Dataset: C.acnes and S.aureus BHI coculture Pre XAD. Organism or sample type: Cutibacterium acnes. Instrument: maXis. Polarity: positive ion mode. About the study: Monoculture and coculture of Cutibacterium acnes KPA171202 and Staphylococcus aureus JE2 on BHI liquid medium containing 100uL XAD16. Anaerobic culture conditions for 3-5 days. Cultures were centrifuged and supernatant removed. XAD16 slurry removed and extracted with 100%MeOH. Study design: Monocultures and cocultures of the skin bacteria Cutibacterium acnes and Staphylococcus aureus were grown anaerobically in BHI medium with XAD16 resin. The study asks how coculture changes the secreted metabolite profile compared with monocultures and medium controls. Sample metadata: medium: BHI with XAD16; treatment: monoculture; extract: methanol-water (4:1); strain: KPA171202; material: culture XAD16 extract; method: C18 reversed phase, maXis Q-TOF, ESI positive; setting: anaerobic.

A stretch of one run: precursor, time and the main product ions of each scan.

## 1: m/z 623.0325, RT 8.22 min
287.9464;4
289.9430;6
291.9386;5
331.9528;11
349.9618;4
351.9604;8
353.9568;5
393.9703;24
395.9674;5
413.9776;13
415.9714;12
455.9873;22
457.9820;7
475.9945;22
477.9888;38
478.9888;6
540.0057;98
541.0092;12
558.0180;30
623.0322;100

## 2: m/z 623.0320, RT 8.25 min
269.9354;4
289.9431;7
290.9276;5
331.9538;11
351.9596;7
353.9573;5
373.9647;5
393.9687;21
413.9771;15
415.9726;16
455.9870;21
457.9835;7
475.9906;17
477.9886;43
478.9862;5
540.0060;100
541.0062;11
558.0160;31
623.0310;95

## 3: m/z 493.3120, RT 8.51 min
136.0696;5
139.0144;5
142.0630;4
155.0650;7
163.1078;5
170.0670;7
174.0501;5
201.9382;6
202.0610;5
211.1402;4
222.1277;8
229.1568;11
230.1400;6
236.9568;10
244.1184;4
285.1244;4
311.2026;5
381.1496;4
428.2026;5
432.2034;7
445.3577;4
446.3286;4
473.3090;4
491.2047;5
491.4013;5
493.3113;100

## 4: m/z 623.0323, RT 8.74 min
269.9370;4
287.9494;5
289.9439;5
291.9417;4
331.9557;10
351.9593;8
353.9562;6
373.9642;5
393.9708;22
413.9774;13
415.9717;11
455.9875;17
457.9815;5
475.9944;20
477.9882;38
478.9800;4
540.0065;100
541.0074;11
558.0163;32
559.0219;5
623.0327;92

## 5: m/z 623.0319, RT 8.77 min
269.9391;5
289.9415;6
290.9267;5
291.9384;5
331.9560;13
351.9611;8
353.9560;5
393.9698;21
395.9638;4
413.9747;14
415.9698;14
455.9863;20
457.9796;6
475.9941;20
477.9890;39
478.9897;5
540.0052;100
541.0082;12
558.0168;30
623.0320;88

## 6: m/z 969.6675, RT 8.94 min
117.0918;14
152.0637;5
185.0041;4
229.1545;5
441.2630;5
481.3522;5
495.1723;4
638.3468;4
649.2764;5
709.5376;6
800.3460;5
967.6528;5
969.6714;100

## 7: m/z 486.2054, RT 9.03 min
102.0927;6
109.0669;6
114.0926;6
118.0904;6
166.0776;7
167.0773;5
181.0861;5
193.1561;6
210.0864;5
215.1221;6
215.1455;7
225.1020;7
228.2392;7
261.0685;18
280.0859;6
283.2576;6
291.1002;6
314.0602;7
369.1238;100
370.1272;35
393.2113;6
444.3462;12

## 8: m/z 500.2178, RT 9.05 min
96.0899;4
132.1025;20
166.0757;10
193.1128;4
261.0699;12
277.0627;4
369.1244;100
370.1307;33
371.1237;5
392.2194;4
461.2748;4
485.3112;5

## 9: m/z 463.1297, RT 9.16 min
107.0522;4
120.0796;4
167.0554;13
207.0308;7
209.0293;5
223.0636;34
224.0672;9
225.0437;100
226.0432;16
227.0299;6
228.0308;4
245.0300;4
266.9947;8
281.0524;12
282.0525;4
283.0305;8
285.0119;8
286.0107;6
299.0615;80
300.0628;23
301.0639;18
301.1531;5
302.0590;4
303.0197;6
357.0672;4
418.1888;10

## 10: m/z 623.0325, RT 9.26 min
287.9482;5
289.9435;7
291.9379;5
329.9570;4
331.9533;10
351.9608;8
353.9533;5
373.9663;4
393.9700;23
413.9769;15
415.9720;14
455.9886;19
457.9837;6
475.9933;21
477.9895;39
478.9911;4
540.0062;100
541.0081;12
558.0154;32
559.0205;4
623.0309;100

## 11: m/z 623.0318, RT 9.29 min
269.9376;5
287.9464;6
289.9434;9
290.9265;6
291.9413;4
329.9575;4
331.9538;12
333.9503;5
351.9612;9
353.9557;5
373.9640;4
393.9714;22
395.9659;5
413.9776;15
415.9731;16
455.9870;20
457.9826;7
475.9931;26
477.9892;39
478.9867;5
540.0057;100
541.0096;13
558.0170;40
559.0206;4
623.0324;98

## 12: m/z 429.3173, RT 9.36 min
95.0848;2
97.1005;3
105.0690;5
128.1105;3
132.1009;3
137.0751;7
156.1478;3
161.0892;2
164.9255;3
169.0336;3
171.0109;13
172.0128;3
174.9702;2
175.1545;4
176.0675;3
191.1633;3
197.0496;4
197.1360;3
221.1653;5
241.1008;3
267.1642;2
274.1920;3
277.0175;3
285.1208;4
300.1584;2
359.3351;3
387.1963;4
429.3183;100

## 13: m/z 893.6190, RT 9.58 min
100.1104;4
104.0545;6
117.0921;4
177.1132;5
188.0911;5
211.1505;7
273.0097;4
280.1765;4
285.1123;4
289.1780;4
326.1982;5
344.1443;5
354.9876;5
381.3150;4
448.2277;5
499.2281;5
612.3115;5
697.8400;4
893.6118;100

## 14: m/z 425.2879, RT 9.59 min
109.0628;2
120.0794;2
137.0073;3
151.0511;2
163.0734;2
168.0977;2
169.1220;2
171.0161;2
178.0959;2
185.0670;2
198.9942;6
213.0030;2
214.9879;4
229.0038;4
229.2014;2
232.9971;3
241.1637;2
247.0097;3
263.1769;2
265.0805;2
266.0824;3
281.0764;3
324.3273;17
336.1728;2
381.2958;3
382.1194;3
423.2855;2
425.2872;100

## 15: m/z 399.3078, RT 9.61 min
120.0598;4
135.1204;4
151.1507;5
158.0742;4
161.1360;5
166.0825;4
185.0591;4
187.1539;6
188.0688;6
193.0951;4
224.1662;6
245.2256;4
263.1109;4
266.2036;4
267.0097;4
285.1202;4
291.1707;11
292.1773;4
318.9867;6
336.2259;14
353.2077;5
381.1980;4
397.2630;5
397.2886;6
399.3055;100

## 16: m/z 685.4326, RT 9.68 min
111.1170;2
120.0818;2
132.0917;2
198.9936;2
201.1422;2
212.1044;2
215.1395;2
229.1300;2
229.1527;5
230.1371;3
255.1153;3
285.0740;2
327.3453;2
332.1743;2
344.1404;2
350.2082;3
356.1425;2
357.0797;2
404.1986;2
497.2725;2
559.3715;2
683.6395;2
685.4376;100

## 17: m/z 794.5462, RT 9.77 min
132.1018;18
439.2040;8
495.2650;66
496.2684;22
551.3265;99
552.3292;37
553.3276;7
607.3884;100
608.3929;41
609.3920;8
663.4524;73
664.4561;31
665.4546;6

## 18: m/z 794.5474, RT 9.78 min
132.1015;21
439.2029;14
495.2645;72
496.2709;24
497.2746;5
551.3290;89
552.3323;35
553.3425;4
607.3904;100
608.3922;43
609.3956;12
663.4540;59
664.4573;36
665.4521;7

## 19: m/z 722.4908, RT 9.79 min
439.2019;14
495.2649;73
496.2689;22
551.3277;77
552.3292;28
553.3343;6
607.3903;56
608.3929;27
609.3949;7
663.4516;35
664.4558;14
685.4340;100
686.4378;4

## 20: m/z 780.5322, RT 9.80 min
116.0680;5
118.0859;16
120.1016;5
439.2054;6
495.2627;74
496.2695;32
497.2756;8
551.3286;100
552.3295;36
553.3357;8
607.3900;92
608.3953;39
609.3961;9
663.4495;64
664.4529;27
665.4575;8

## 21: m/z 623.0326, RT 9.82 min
287.9467;4
289.9450;6
331.9539;11
351.9614;6
353.9591;4
393.9713;20
395.9661;4
413.9774;13
415.9725;12
455.9887;15
457.9849;6
475.9940;20
477.9896;39
540.0072;100
541.0097;11
558.0167;31
559.0170;5
623.0320;98

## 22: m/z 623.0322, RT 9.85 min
289.9448;4
331.9529;10
351.9606;8
353.9566;4
393.9704;19
413.9778;15
415.9740;11
455.9875;19
457.9839;6
475.9951;19
477.9902;37
540.0068;92
541.0093;12
558.0184;29
623.0323;100

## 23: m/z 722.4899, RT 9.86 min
439.2031;17
495.2649;87
496.2689;28
551.3278;100
552.3306;34
553.3330;6
607.3900;78
608.3949;31
609.3964;6
663.4538;42
664.4564;19
665.4595;4
685.4352;73

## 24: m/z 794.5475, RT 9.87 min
132.1018;21
439.2050;9
495.2655;69
496.2695;21
551.3274;100
552.3309;35
553.3318;6
607.3908;97
608.3945;41
609.3956;9
663.4523;62
664.4577;27
665.4611;6

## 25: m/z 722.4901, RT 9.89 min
439.2021;18
440.2050;5
495.2647;96
496.2688;31
497.2725;4
551.3277;100
552.3310;34
553.3352;7
607.3900;75
608.3932;31
609.3983;6
663.4537;37
664.4565;19
685.4345;60

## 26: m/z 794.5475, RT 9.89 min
132.1018;23
439.2033;10
495.2650;64
496.2698;21
551.3290;100
552.3306;33
553.3380;7
607.3903;96
608.3945;38
609.3932;8
663.4523;65
664.4575;29
665.4595;7

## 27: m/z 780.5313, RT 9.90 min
116.0736;9
118.0874;21
439.2051;14
440.2106;5
495.2656;78
496.2687;23
551.3297;100
552.3306;36
553.3356;8
607.3900;100
608.3912;42
609.3900;8
663.4538;65
664.4573;36
665.4590;9

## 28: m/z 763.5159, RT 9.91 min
98.0718;7
101.0717;100
102.0912;23
102.1283;6
439.2003;6
495.2673;22
496.2712;8
551.3267;21
552.3291;6
607.3846;15
663.4579;12
664.4528;5

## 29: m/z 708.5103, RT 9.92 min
244.1274;12
383.1356;8
439.2009;17
440.2037;5
495.2644;89
496.2713;27
497.2858;9
551.3278;100
552.3297;36
553.3359;8
607.3901;70
608.3945;29
609.4015;11
663.4507;38
664.4588;35
706.5061;4

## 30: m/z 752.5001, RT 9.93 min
439.2026;17
495.2662;100
496.2648;23
497.2778;5
551.3279;87
552.3316;33
553.3363;6
607.3915;94
608.3925;30
609.4000;5
663.4515;36
664.4570;23
665.4550;5
685.4322;12
686.4335;8

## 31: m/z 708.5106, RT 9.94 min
244.1282;11
439.2039;14
495.2637;77
496.2686;23
497.2717;9
551.3275;100
552.3295;41
553.3426;9
607.3917;86
608.3948;35
609.3976;8
663.4546;36
664.4487;13
708.5137;5

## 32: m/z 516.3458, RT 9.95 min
105.0021;4
115.0740;6
157.1203;8
181.1293;4
193.1569;6
228.1322;4
291.0772;8
295.1604;5
309.1693;4
347.1414;27
352.2158;5
353.2382;5
403.2029;100
404.2083;25
429.2731;4
459.2666;37
460.2715;9
461.0471;4
516.3433;64

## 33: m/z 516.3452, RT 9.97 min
117.0921;7
157.1220;16
179.0676;5
267.1713;5
291.0768;10
295.1938;6
347.1520;10
348.1450;6
371.2415;7
403.2018;100
404.2026;9
459.2684;18
488.3329;4
495.3060;6
495.8352;4
516.3479;58

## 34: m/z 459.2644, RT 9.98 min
97.0276;7
119.0795;6
147.1127;6
185.0698;5
197.0302;6
214.1791;5
280.1707;6
291.0790;100
292.0860;6
347.1421;77
348.1372;10
403.2056;81
404.1971;7
405.2098;6
457.2229;6
457.3527;23

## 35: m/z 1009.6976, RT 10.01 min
157.1221;6
173.1556;4
233.1689;5
269.1572;3
350.2734;3
351.2140;3
1009.7050;100

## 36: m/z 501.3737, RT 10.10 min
95.0877;6
112.0818;6
137.0969;5
158.0101;5
183.0755;7
215.0907;5
223.1233;5
461.2729;9
485.3061;6
498.4932;5
501.3757;100

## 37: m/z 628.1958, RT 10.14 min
167.0546;14
223.0632;73
224.0637;11
225.0415;58
226.0379;6
227.0355;7
259.1153;5
267.0003;14
268.9751;6
281.0518;11
285.0100;37
286.0165;12
287.0069;10
299.0620;95
300.0645;10
301.0599;9
303.0201;13
355.0673;100
356.0707;48
357.0680;25
359.0300;25
360.0264;12
371.1021;18
373.0854;12
374.0778;9
375.0741;6
429.0844;8
625.0430;8

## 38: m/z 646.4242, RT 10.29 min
105.0717;5
121.1048;6
133.1050;7
174.9727;14
177.1133;7
185.1420;6
218.0729;5
226.0913;6
239.1616;5
280.1581;8
290.1421;6
291.0746;15
333.0975;6
344.1693;6
347.1381;35
348.1411;7
349.1537;8
403.2012;100
404.2143;21
418.2488;7
459.2650;77
460.2732;15
461.2786;6
515.3217;41
516.3347;15
537.3185;7
584.5225;7
646.4231;7

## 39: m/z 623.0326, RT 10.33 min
125.9916;5
289.9440;6
331.9532;11
333.9481;4
351.9608;6
353.9573;4
373.9642;4
393.9703;19
395.9651;4
413.9757;13
415.9718;13
455.9858;17
457.9851;7
475.9952;18
477.9890;35
478.9866;5
540.0062;98
541.0089;10
558.0166;33
559.0202;5
623.0317;100

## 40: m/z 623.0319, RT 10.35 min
289.9431;5
331.9542;10
351.9620;6
353.9582;4
373.9668;4
393.9695;14
413.9775;12
415.9724;12
455.9870;14
457.9813;6
475.9953;19
477.9893;33
478.9901;4
540.0051;97
541.0094;10
558.0165;27
623.0317;100

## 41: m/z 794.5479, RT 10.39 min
121.0331;8
132.0983;21
135.9742;5
136.0623;8
177.1290;5
187.1104;6
192.1302;7
219.1671;5
348.1747;5
390.1608;5
439.2178;10
495.2650;77
496.2639;15
497.2632;11
499.2690;7
551.3330;99
552.3269;40
553.3344;10
607.3056;7
607.3896;90
608.3964;39
609.4011;10
663.4539;100
664.4540;33
665.4351;7

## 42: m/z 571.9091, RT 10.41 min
115.0773;24
117.0957;9
157.1225;100
206.1387;11
215.1654;39
216.1620;11
269.2183;9
273.2042;22
291.2205;11
313.1987;15
353.2332;10
354.2351;14
371.2445;23
411.2682;12
429.2808;23
443.2247;9
469.3171;10
487.3256;11
499.2827;9
563.3675;12
568.5632;12
569.2979;10
569.4259;15
569.5616;16
570.2892;12

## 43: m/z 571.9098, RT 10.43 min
115.0759;17
117.0939;11
118.0859;9
157.1210;100
158.1246;20
175.1323;10
215.1643;24
233.1756;10
284.2935;7
295.1867;9
311.2968;8
313.2096;8
331.2051;7
353.2290;14
371.2437;13
372.2468;13
411.2668;11
429.2815;21
527.3582;7
545.3746;8
568.5629;17

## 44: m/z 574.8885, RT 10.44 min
157.1222;13
158.1257;3
175.1345;2
181.1258;2
215.1633;2
229.1526;2
233.1790;2
273.1981;2
295.1855;2
325.0667;2
331.2060;3
353.2348;2
354.2312;3
371.2394;5
411.2777;4
429.2814;3
430.2927;2
487.3471;2
488.3289;2
572.0247;4
572.4663;4
574.8878;100

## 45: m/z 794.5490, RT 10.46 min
130.0885;4
132.1026;21
439.2020;16
440.2072;4
495.2653;48
496.2665;14
551.3294;76
552.3266;33
553.3415;4
607.3930;100
608.3938;31
609.3910;9
663.4531;61
664.4582;21
665.4674;6

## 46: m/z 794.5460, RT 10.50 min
119.0817;4
130.1561;6
132.0995;10
495.2673;43
496.2604;14
551.3295;100
552.3290;26
553.3267;4
607.3922;86
608.3931;53
609.3946;13
663.4531;85
664.4561;36
665.4599;6

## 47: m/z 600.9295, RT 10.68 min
99.0827;12
105.0772;5
115.0759;8
117.0896;15
157.1220;100
158.1254;12
175.1297;20
215.1639;32
233.1740;20
235.1597;5
295.1922;13
313.1949;10
349.2636;5
353.2309;18
354.2320;6
371.2333;20
372.2411;7
411.2694;9
429.2792;14
430.2879;6
487.3275;15
505.3306;8
527.3502;6
545.3570;7
563.3734;6
585.3932;7
585.4376;6
599.4055;7

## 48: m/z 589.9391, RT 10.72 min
99.0783;7
117.0994;6
122.1059;6
132.1022;17
157.1214;64
212.0544;6
215.1643;22
233.1805;7
255.1697;6
295.1881;9
310.3107;20
313.2076;6
327.3358;21
331.2405;6
353.2234;11
371.2416;26
381.3007;8
411.2812;6
429.2888;13
430.2358;6
487.3150;6
537.4989;6
545.3409;6
585.3900;7
587.4448;21
587.5477;100
588.3189;6
588.4338;9

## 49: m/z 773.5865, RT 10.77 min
95.0868;3
99.0477;3
101.0612;3
203.1069;3
219.1726;53
220.1777;21
291.1708;3
306.1852;3
335.3115;4
455.2968;3
459.4127;5
509.3293;5
511.3521;3
512.3546;3
553.3303;4
557.2310;3
715.5195;3
735.0025;3
771.3036;3
773.5861;100

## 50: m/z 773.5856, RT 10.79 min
163.1094;4
219.1738;77
220.1787;14
291.1804;4
305.1855;4
509.3356;3
773.5865;100

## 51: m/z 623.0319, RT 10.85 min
287.9490;5
289.9414;6
329.9601;4
331.9533;7
351.9618;8
353.9563;6
373.9635;4
393.9686;23
413.9778;14
415.9725;13
455.9847;18
457.9848;8
475.9952;19
477.9913;36
478.9904;5
540.0068;96
541.0068;14
558.0186;28
559.0215;4
623.0318;100
